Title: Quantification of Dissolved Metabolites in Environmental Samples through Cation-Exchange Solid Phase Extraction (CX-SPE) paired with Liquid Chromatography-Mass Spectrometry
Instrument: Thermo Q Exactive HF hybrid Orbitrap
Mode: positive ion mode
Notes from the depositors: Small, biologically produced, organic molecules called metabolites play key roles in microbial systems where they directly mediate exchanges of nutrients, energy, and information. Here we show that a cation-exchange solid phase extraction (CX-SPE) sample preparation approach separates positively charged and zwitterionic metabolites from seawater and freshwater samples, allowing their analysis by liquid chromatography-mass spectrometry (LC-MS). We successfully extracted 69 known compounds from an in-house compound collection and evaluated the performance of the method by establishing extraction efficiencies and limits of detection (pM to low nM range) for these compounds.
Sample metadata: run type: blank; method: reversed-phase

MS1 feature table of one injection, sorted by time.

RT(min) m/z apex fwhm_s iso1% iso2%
0.62 177.055 3.7e5 1 - -
0.62 223.097 2.9e5 1 - -
0.62 196.017 1.3e5 1 - -
0.63 165.983 4.7e5 3 - -
0.63 210.058 4.2e5 1 - -
0.63 186.185 1.5e5 10 - -
0.63 91.055 1.5e5 2 - -
0.63 131.534 1.5e5 2 - -
0.63 447.347 5.7e5 1 - -
0.63 232.027 4.1e5 2 - -
0.63 218.984 3.0e5 1 - -
0.63 413.266 2.8e5 2 - -
0.63 158.913 1.3e5 2 - -
0.64 169.977 5.1e5 2 - -
0.64 303.884 5.0e5 1 - -
0.64 112.018 4.3e5 2 - -
0.64 186.956 3.9e5 1 - -
0.64 115.964 3.4e5 1 - -
0.64 284.870 3.3e5 1 - -
0.64 396.853 2.9e5 1 - -
0.64 141.984 2.3e5 1 - -
0.64 148.977 2.3e5 1 - -
0.64 184.986 2.1e5 2 - -
0.64 176.972 1.7e5 2 - -
0.64 306.852 1.5e5 2 - -
0.64 418.835 1.5e5 1 - -
0.64 234.999 1.1e5 2 - -
0.64 336.944 1.1e5 1 - -
0.64 254.922 9.7e4 1 - -
0.64 410.869 4.9e5 2 - -
0.64 350.960 1.9e5 1 - -
0.64 284.879 1.6e5 2 - -
0.64 278.899 1.3e5 2 - -
0.64 225.915 9.5e4 2 - -
0.64 296.934 9.3e4 2 - -
0.64 253.910 8.4e4 2 - -
0.65 276.913 5.4e5 2 - -
0.65 126.944 4.9e5 3 - -
0.65 424.884 4.6e5 1 - -
0.65 241.971 4.1e5 3 - -
0.65 222.879 3.2e5 2 - -
0.65 306.893 3.2e5 2 - -
0.65 274.868 2.9e5 2 - -
0.65 356.844 2.8e5 2 - -
0.65 238.976 2.8e5 2 - -
0.65 350.875 2.3e5 2 - -
0.65 186.965 2.2e5 3 - -
0.65 432.851 2.2e5 2 - -
0.65 128.019 1.9e5 2 - -
0.65 406.837 1.9e5 1 - -
0.65 141.955 1.8e5 2 - -
0.65 410.878 1.6e5 1 - -
0.65 408.834 1.5e5 1 - -
0.65 168.954 1.4e5 2 - -
0.65 426.842 1.4e5 2 - -
0.65 275.920 1.3e5 2 - -
0.65 364.852 1.3e5 1 - -
0.65 268.937 1.3e5 1 - -
0.65 482.844 1.2e5 1 - -
0.65 303.915 1.2e5 2 - -
0.65 332.827 1.1e5 1 - -
0.65 314.860 1.1e5 2 - -
0.65 110.009 1.1e5 2 - -
0.65 358.841 1.0e5 2 - -
0.65 280.838 9.8e4 2 - -
0.65 219.989 9.3e4 2 - -
0.65 490.809 9.0e4 1 - -
0.65 372.942 8.3e4 2 - -
0.66 172.928 5.7e5 3 - -
0.66 272.872 4.8e5 2 - -
0.66 358.907 4.1e5 2 - -
0.66 317.930 3.6e5 2 - -
0.66 318.914 2.7e5 2 - -
0.66 284.897 2.5e5 2 - -
0.66 213.976 2.3e5 3 - -
0.66 340.859 2.1e5 2 - -
0.66 416.866 2.1e5 2 - -
0.66 186.912 1.8e5 2 - -
0.66 180.904 1.7e5 2 - -
0.66 408.846 1.6e5 1 - -
0.66 366.873 1.6e5 2 - -
0.66 274.881 1.5e5 2 - -
0.66 340.896 1.4e5 2 - -
0.66 330.830 1.4e5 1 - -
0.66 230.887 1.3e5 2 - -
0.66 222.889 1.2e5 1 - -
0.66 342.855 1.1e5 2 - -
0.66 244.871 9.5e4 1 - -
0.66 374.881 9.0e4 2 - -
0.66 325.897 8.8e4 2 - -
0.66 434.861 8.5e4 2 - -
0.66 350.888 4.5e5 2 - -
0.66 418.875 4.0e5 2 - -
0.66 308.903 3.5e5 2 - -
0.66 197.981 3.0e5 3 - -
0.66 486.863 2.7e5 1 - -
0.66 206.894 2.7e5 2 - -
0.66 426.894 2.2e5 2 - -
0.66 240.916 2.1e5 2 - -
0.66 410.856 2.0e5 1 - -
